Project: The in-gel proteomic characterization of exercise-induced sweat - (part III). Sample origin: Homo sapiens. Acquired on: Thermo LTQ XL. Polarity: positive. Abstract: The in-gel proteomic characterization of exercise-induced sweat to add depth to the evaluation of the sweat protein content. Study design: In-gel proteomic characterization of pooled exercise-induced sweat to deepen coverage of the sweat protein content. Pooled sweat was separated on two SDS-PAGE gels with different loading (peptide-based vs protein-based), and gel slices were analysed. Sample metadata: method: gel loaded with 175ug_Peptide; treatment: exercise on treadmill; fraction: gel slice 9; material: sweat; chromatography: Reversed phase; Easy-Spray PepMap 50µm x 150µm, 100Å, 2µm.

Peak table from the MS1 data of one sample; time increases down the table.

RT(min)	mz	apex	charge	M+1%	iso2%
5.60	432.858	5.0e2	-	-	-
5.60	432.826	5.0e2	-	-	-
5.63	513.820	6.0e2	-	-	-
5.63	430.838	5.7e2	-	-	-
5.67	362.838	5.5e2	-	-	-
5.72	368.906	3.8e2	-	-	-
5.77	378.896	5.2e2	-	-	-
5.77	490.055	4.8e2	-	-	-
5.81	408.838	5.3e2	-	-	-
5.81	350.864	5.3e2	-	-	-
5.81	399.804	5.2e2	-	-	-
5.81	369.845	3.8e2	-	-	-
5.84	373.099	6.4e2	-	-	-
5.87	362.871	4.3e2	-	-	-
5.89	399.006	6.9e2	-	-	-
5.92	376.845	4.8e2	-	-	-
5.92	416.861	3.5e2	-	-	-
5.94	354.870	7.3e2	-	-	-
5.94	396.854	5.1e2	-	-	-
5.94	350.894	5.1e2	-	-	-
5.98	505.105	8.0e2	-	-	-
5.98	452.881	6.9e2	-	-	-
5.98	432.813	5.6e2	-	-	-
5.98	361.033	5.5e2	-	-	-
5.98	375.916	4.7e2	-	-	-
6.01	430.839	4.5e2	-	-	-
6.04	512.812	3.8e2	-	-	-
6.08	379.850	3.4e2	-	-	-
6.11	394.866	3.7e2	-	-	-
6.14	418.868	8.0e2	-	-	-
6.14	386.855	5.2e2	-	-	-
6.16	388.893	6.7e2	-	-	-
6.20	459.772	4.8e2	-	-	-
6.22	354.869	6.3e2	-	-	-
6.22	367.837	4.3e2	-	-	-
6.22	372.891	3.7e2	-	-	-
6.26	377.900	5.9e2	-	-	-
6.26	563.075	5.1e2	-	-	-
6.26	352.885	4.5e2	-	-	-
6.26	682.899	4.1e2	-	-	-
